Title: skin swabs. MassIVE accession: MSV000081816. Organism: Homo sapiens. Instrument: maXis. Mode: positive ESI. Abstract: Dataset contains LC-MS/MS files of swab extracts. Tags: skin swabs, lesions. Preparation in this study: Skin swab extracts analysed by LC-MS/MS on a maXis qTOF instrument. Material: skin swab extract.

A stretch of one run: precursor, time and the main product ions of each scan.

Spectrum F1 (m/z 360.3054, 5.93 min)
strong (>30%): 226.2148
medium (5-30%): 360.3100 227.2235 203.1373 319.2337
weak (<5%): 244.2318 289.1390 275.2497 257.2244 207.0695 343.1509 358.2615 281.2422 341.1375 341.3498 231.2050 178.1498 279.9071

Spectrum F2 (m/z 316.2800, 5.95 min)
strong (>30%): 316.2828 106.0860
medium (5-30%): 255.2292 256.2333
weak (<5%): 195.0943 147.1144 272.2093 299.1968 240.2365 106.1097 88.0758 165.1221 253.1901 254.2450 179.1456 235.1339 196.1070 271.1999 159.1158 211.1487 298.2581 107.0862 96.0721 141.1226 206.1590 157.0979 272.2346 279.2361

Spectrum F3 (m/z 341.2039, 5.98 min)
strong (>30%): 341.2081
medium (5-30%): 163.0757 240.2277 297.2182 279.2420 122.0222
weak (<5%): 270.9694 111.0712 295.2016 339.2045 299.8958 281.2447 324.2520 305.2437 201.1633 338.7120 261.2325

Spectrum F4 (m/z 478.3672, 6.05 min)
strong (>30%): 240.2292 478.3713 399.3040
medium (5-30%): 241.2334 400.3154 434.3438 187.0854 173.1511 373.1932 439.2773 397.2882 325.1347 205.1146 447.8264 440.8049 182.0634 296.0404 408.1743 466.2899 350.1250 441.3285 401.1532 288.2520 115.1123 178.9956 470.2549
weak (<5%): 271.1276 133.0809

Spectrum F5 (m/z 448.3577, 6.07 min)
strong (>30%): 254.2457
medium (5-30%): 448.3613 255.2480
weak (<5%): 404.3327

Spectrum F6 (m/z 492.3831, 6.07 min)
strong (>30%): 254.2453
medium (5-30%): 492.3875 255.2483
weak (<5%): 448.3604 256.2540

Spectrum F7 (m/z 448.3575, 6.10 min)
strong (>30%): 254.2468 448.3582
medium (5-30%): 337.1604 255.2495 220.1261 402.2557 349.1210 321.2400 275.0306 321.1183 404.3452 159.1238 215.0890 344.1063 316.1826 428.3166 371.2034 89.0593 391.1440 377.1776 365.1927
weak (<5%): 446.7407 382.2852 434.3999 336.2804 283.1544 149.0936 321.0314

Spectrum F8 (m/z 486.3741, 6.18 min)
strong (>30%): 188.1266 468.3692 486.3764
medium (5-30%): 206.1359 471.3311 469.3777 170.1150 189.1294 165.0874 338.3144
weak (<5%): 484.3548 483.8053 470.3892 472.3476 273.1828 449.2943 119.0896 450.3628 233.1868 483.3567 187.1499 483.9439 331.2462 465.2017 171.1183 89.0686 340.2769 231.1253

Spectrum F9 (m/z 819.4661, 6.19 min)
strong (>30%): 421.2319
medium (5-30%): 422.2333 501.2511 321.1419
weak (<5%): 423.2338 399.2547 421.3405 737.5188 391.3517 738.5079 495.2311 400.2478 817.4743 399.3204 420.2352 479.1954

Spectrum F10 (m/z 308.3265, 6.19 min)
strong (>30%): 308.3300
weak (<5%): 101.0598 121.0124 123.0804 134.1144 167.1756 247.2460 197.1300 91.0526 289.1806 178.0357 238.0273 263.2311 208.0824 133.0984

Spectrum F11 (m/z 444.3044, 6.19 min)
strong (>30%): 399.2506 363.3092 427.3023 299.1583
medium (5-30%): 315.1954 199.0708 426.3339 148.0831 199.0896 98.9827 392.9178 185.1893 400.2523 133.0852 285.2238 264.1367 253.1779 398.3346 255.1297 191.0149 398.1930 425.3347 423.3218 428.2995 206.1357 251.2097 223.1313 399.3117

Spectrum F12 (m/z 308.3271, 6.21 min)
strong (>30%): 308.3304
weak (<5%): 121.1005 290.2228 233.0556 97.0984 271.2392 153.1609 125.1323 111.1188 289.2646 254.8687 243.2525 240.1493

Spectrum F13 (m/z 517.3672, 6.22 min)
strong (>30%): 517.3715
medium (5-30%): 438.3724 421.3569 227.1928 177.1115 515.3030
weak (<5%): 447.2474 229.2187 515.3679 439.3840 195.1235 307.2257 332.1476 233.1833 466.3219 436.2441 93.0692 288.2503 239.1495 127.1455 378.3163 377.3509 496.3659 486.2980 133.0865 324.2874 277.2138 479.3260

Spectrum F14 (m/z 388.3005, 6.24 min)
strong (>30%): 188.1278 388.3042
medium (5-30%): 206.1393 189.1301 170.1140 206.1850
weak (<5%): 188.1583 266.2489 190.1355 353.2009 193.1840 102.0527 194.0449 326.2386 343.2445

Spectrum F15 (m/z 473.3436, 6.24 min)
strong (>30%): 473.3429
medium (5-30%): 227.2006 377.3249 455.3511 456.3531 471.3235 228.2044 203.1798 133.1047
weak (<5%): 377.2070 298.1661 107.0886 366.2332 213.1543 436.1706 329.2527 147.1168 194.0466 296.2490 368.3112 175.1467 191.1398 394.3704 315.2221 195.1349 135.1162 365.3074 183.1983

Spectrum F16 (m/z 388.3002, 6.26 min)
strong (>30%): 188.1225 189.1273 388.3005 206.1342
medium (5-30%): 89.0629 199.0459 270.0895 328.2629 95.0471 266.1648 347.1938 161.1296 323.2292 298.0302 188.8327 303.2198
weak (<5%): 183.1716

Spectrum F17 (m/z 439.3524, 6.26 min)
strong (>30%): 439.3506 109.1006 204.1817 227.2031
medium (5-30%): 110.1043 201.1602 217.1924 133.0967 163.1518 437.3389 203.1770 115.0727 145.0992 123.1226 247.1617 315.1788 325.2791 81.0645 237.1612 107.0863 315.2318 181.1264 119.0836 127.1367 159.1147 222.1500 400.1681 363.3042

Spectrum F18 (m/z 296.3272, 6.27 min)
strong (>30%): 296.3276
medium (5-30%): 278.2141 277.2142 257.2484 241.1920
weak (<5%): 294.3111 275.0742 294.6836

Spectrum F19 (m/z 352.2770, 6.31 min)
strong (>30%): 352.2781
medium (5-30%): 297.0562 97.0985 205.1543
weak (<5%): 141.1273 350.1778 194.0900 307.0977 331.1494 101.0399

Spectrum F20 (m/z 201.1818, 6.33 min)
strong (>30%): 201.1826
medium (5-30%): 183.1797 89.0646 97.9902 176.9684
weak (<5%): 173.1015 101.0548

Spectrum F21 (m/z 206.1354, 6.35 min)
strong (>30%): 206.1372
medium (5-30%): 188.1282 170.1168
weak (<5%): 189.1250 149.0202 171.1213 131.0876 76.0728 102.0594 95.0855

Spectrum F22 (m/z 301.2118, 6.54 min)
strong (>30%): 301.2133 159.1165 173.1330 255.2112 299.3489
medium (5-30%): 133.1003 256.2138 185.1314 109.1008 174.1324 213.1626 283.2074 117.0661 186.1333 160.1185 184.1211 193.1180 259.1634 147.1187 91.0540
weak (<5%): 285.1863 237.1793 187.1511 134.1028 278.0831 171.1176 223.1491 228.1813

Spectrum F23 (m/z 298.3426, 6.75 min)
strong (>30%): 298.3461
weak (<5%): 281.2440 245.2252 95.1074 263.2329 167.1377 125.1350 239.2274 111.1166 139.1049 282.2671 169.1222 253.2541 258.2492 111.0773 257.2478

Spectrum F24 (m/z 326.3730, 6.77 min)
strong (>30%): 326.3761
medium (5-30%): 324.3595 186.2215
weak (<5%): 265.2175 310.2764 214.2498 240.2321 254.1627

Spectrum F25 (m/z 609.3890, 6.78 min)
strong (>30%): 609.3908
medium (5-30%): 607.3978 606.3973 229.2140 606.9023
weak (<5%): 265.1649 377.6753 133.0866 273.2322 351.2344 200.0958 509.2720 230.1023 531.4021 243.1627 331.2847 237.1304 287.1515 329.1531 532.3801 347.1459 147.0963 211.1954 359.3142 250.8306 369.2384 581.2874 243.2218

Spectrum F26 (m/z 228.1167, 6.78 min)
strong (>30%): 228.1194
medium (5-30%): 145.9584 145.9297 84.0878

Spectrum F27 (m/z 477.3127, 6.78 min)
strong (>30%): 477.3156 475.3031
medium (5-30%): 475.8041 475.3453 474.3729 474.3418 360.2944 474.1945 384.2439
weak (<5%): 177.1615 201.9971 355.3009 361.1395 370.6753 474.2903 95.0872 356.2768 133.0855 475.3855 185.1846 270.1310 147.0951 445.3018 376.3071 395.9749 147.1189 229.2158 359.2843

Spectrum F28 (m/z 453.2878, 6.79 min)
strong (>30%): 453.2928 133.0853
medium (5-30%): 351.1945 315.1674 351.7037 450.8123 451.3616 234.0318 243.1523 199.1190 221.1353 409.3726 435.3639 362.2195 330.6865 438.3583 166.0881 177.0922 233.1349 381.2512 376.2184 189.1666 438.2521 228.1203 240.1558 395.2800 319.2451 401.2899

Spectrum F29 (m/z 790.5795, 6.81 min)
strong (>30%): 790.5857
medium (5-30%): 133.0844 177.1101 591.3497 89.0590
weak (<5%): 175.0933 134.0918 132.0797 87.0474 228.1231 265.1627 309.1741 353.2144 178.1104 240.2328 311.3080 128.1497 503.3083 571.4272 788.4734 131.0720 260.0637 355.2398 208.8627 405.2020 283.7971 547.3915 135.0992

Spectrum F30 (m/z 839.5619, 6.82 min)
strong (>30%): 839.5689
weak (<5%): 836.6268 837.5427 837.5809 751.5182 133.0884 835.6606 311.1277 150.0746 612.2739 425.2008 438.3032 780.5519 173.0808 355.2088 546.2100 835.5126 149.1333 303.1371 612.7420 558.2338 475.2828 836.5209 672.8332 228.1247 206.1109 626.1019 755.0996

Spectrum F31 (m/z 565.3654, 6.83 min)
strong (>30%): 565.3672
medium (5-30%): 562.8730 562.3647 563.3732 519.3141 229.2136 562.3978 191.1337 185.1871 103.0386 360.7070 363.2494 249.1800 91.0635 320.0245 447.3614 226.2095 563.4204 263.1839
weak (<5%): 499.7928 205.1387 521.7267 237.0726 397.2426 512.3505 133.0869 179.1296 240.2306

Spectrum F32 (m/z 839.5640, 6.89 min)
strong (>30%): 839.5718
weak (<5%): 835.6105 837.5399 836.6080 152.0921 177.1220 837.6224 779.5615 836.6547 686.5093 773.2916 86.0195 754.9462 743.4932 275.2374 742.4252 563.8375 657.8191 385.7341 773.9897 800.3575 837.1411 354.2208 466.0001 757.4027 638.0757 228.1169 575.6239

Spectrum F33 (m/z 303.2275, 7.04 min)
strong (>30%): 147.1172 136.1251 303.2231 257.2443 283.2239 213.2335 135.1140 179.1053 257.2214 174.9489 193.1237 201.1651 207.0101 245.8774 280.8559 91.0528 301.1438 256.2059 285.0114
medium (5-30%): 301.2254 301.2989

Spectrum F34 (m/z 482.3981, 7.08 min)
strong (>30%): 223.0670 465.3758 89.0586 133.0822 281.0576 298.0945 373.2227 265.0181 466.3816 147.1018 482.3989 480.7924 177.1163 386.1504 479.3029 299.0696
medium (5-30%): 128.1025 237.1323 271.2617 251.9774 175.1589 232.1241 297.0812 249.0444 421.3384 121.0738 480.5577 229.1249

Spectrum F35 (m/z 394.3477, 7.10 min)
strong (>30%): 377.3203 195.1199
medium (5-30%): 151.0921 378.3257 195.1433 260.8905 353.2831 333.2994 305.8802 253.0699 379.3203 299.1636 211.1342
weak (<5%): 354.1963 301.9524

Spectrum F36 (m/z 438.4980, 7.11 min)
strong (>30%): 438.4993
medium (5-30%): 133.0852 329.1832
weak (<5%): 421.3501 87.0446 341.2110 199.1222 125.0190 235.1290 221.1413 239.1510 270.3107 435.1028 436.3314 268.2986 311.2140 242.2773 163.1579 298.3271 150.1007 198.1177 299.3498 329.6836 435.2148 306.0182

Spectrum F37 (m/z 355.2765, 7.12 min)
strong (>30%): 355.2800
medium (5-30%): 331.2988 332.3038 228.1156 99.0618 112.0647 268.9488 118.0329 227.1967
weak (<5%): 314.2955 142.0658 297.0103 313.2899 353.2747 278.0667 353.3548 176.9470 310.9614 296.2760 338.3417 333.6892 167.1713 96.0560 165.7950 335.1245

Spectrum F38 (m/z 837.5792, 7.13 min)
strong (>30%): 837.5869
medium (5-30%): 835.5692
weak (<5%): 834.6364 833.6258 584.3828 463.2983 441.2082 700.2484 518.6620 816.8665 228.1190 793.5388 835.9428 149.1170 288.0635 177.1077 795.8378 549.3404 754.2333 534.3480 709.4064 735.5143 820.4390 377.2430 820.6199 781.5035 771.7761 586.9210

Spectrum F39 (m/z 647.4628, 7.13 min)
strong (>30%): 647.4662
weak (<5%): 620.4118 645.4644 644.3895 309.2069 80.9462 632.6788 605.0491 169.1009 645.8592 645.8889 233.1458 644.4274 406.3177 547.3497 504.3362 127.1502 539.2544 133.0815 299.1439 484.2641 451.2583 440.2745 228.1175 429.0965 417.2955 396.3859 484.3524

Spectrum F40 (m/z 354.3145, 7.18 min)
strong (>30%): 354.3197 331.3017
medium (5-30%): 313.2888 332.3107 352.3962 183.0540 149.1027 228.1685 270.3141 113.0822 337.2928 135.0930 111.1134 77.0053 308.1432 155.1046 228.1230 97.1022 129.0741 329.1617 130.0720
weak (<5%): 271.3170 294.2725 213.1735 352.3146 182.8854 125.1287 336.3023

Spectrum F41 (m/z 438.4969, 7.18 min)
strong (>30%): 438.5030
medium (5-30%): 133.0884 329.1904
weak (<5%): 177.1119 270.3111 199.1238 427.2657 298.3396 435.7511 117.0907 234.0177 436.3007 146.0933 165.9865 199.0838 232.1223 87.0443 416.1805 421.3469 371.2183 344.1260 429.2818

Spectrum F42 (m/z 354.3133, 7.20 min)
strong (>30%): 354.3179
medium (5-30%): 331.2973 332.3042 313.2876 98.0746 349.3138 128.0954 289.2102 113.0770 143.0922 91.0542 127.0897 335.2662 240.2355 100.0631 131.0890 295.2827 314.2671 118.0270 294.3165 333.2972 271.3230 334.2780
weak (<5%): 228.1221 312.2841 320.9911 298.0308 285.2599

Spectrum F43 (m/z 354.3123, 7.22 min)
strong (>30%): 354.3155 331.3007
medium (5-30%): 99.0613 313.2925 332.3174 170.1008 140.0860 89.0438 211.2039 352.3676 296.2834 295.2751 156.0840 101.0450 202.9857 314.2903 232.0909 228.1259 285.2500 123.0853 237.1990 235.1587 313.1561 254.0277 245.2224
weak (<5%): 332.1114 117.0699 315.3169

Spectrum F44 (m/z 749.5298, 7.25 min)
strong (>30%): 749.5350
weak (<5%): 121.0990 111.0843 179.1212 746.5403 700.4907 271.0169 745.9822 259.1585 478.3049 497.3587 747.5184 746.4085 133.0993 383.3091 632.4376 115.1127 589.2227 269.0923 491.1646 456.3481 341.2179 474.2989 701.4196 418.6793 622.3864 237.0682 745.4918

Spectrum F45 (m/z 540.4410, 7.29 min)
strong (>30%): 327.2022
medium (5-30%): 538.5895 328.2037 133.0878 523.4161 177.1091 239.1533 273.2410 87.0806 221.1341 519.3306 523.4449 147.1042 515.3539 125.1296 524.4323 305.2228 486.3042 134.0910 187.0987 89.0830 89.0616 213.1206 185.1866 521.3966 537.6152 321.2633 187.1371

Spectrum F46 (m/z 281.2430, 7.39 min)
strong (>30%): 111.1152 97.1031 258.0153 264.2942
medium (5-30%): 179.1759

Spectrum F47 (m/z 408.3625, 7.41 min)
strong (>30%): 391.3430
medium (5-30%): 392.3471 133.0858 195.1217 177.1109 151.0967 89.0586
weak (<5%): 285.2823 393.3396 196.1313 408.3667 347.3238 348.3168 127.1427 391.2885 111.1178 180.0225

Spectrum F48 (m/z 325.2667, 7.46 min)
strong (>30%): 325.2704
weak (<5%): 306.2809 279.1155 309.2716

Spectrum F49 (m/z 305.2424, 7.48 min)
strong (>30%): 303.2192 80.9467 253.8795 125.1328 175.1472 259.2355 212.8204 301.8860 212.2323 198.8778 249.2652

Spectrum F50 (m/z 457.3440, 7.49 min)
strong (>30%): 457.3480
medium (5-30%): 217.1041 281.2232 376.0182 455.3142 416.2511 245.1834 177.1113 347.1633 311.1830 381.1230 377.2041 183.0974
weak (<5%): 455.3403 89.0585 315.1818 342.1771 316.1914 455.3913 227.1711 293.2123

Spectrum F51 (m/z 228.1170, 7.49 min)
strong (>30%): 228.1197
medium (5-30%): 135.1204 187.9720 166.0054
weak (<5%): 145.9524 225.1364
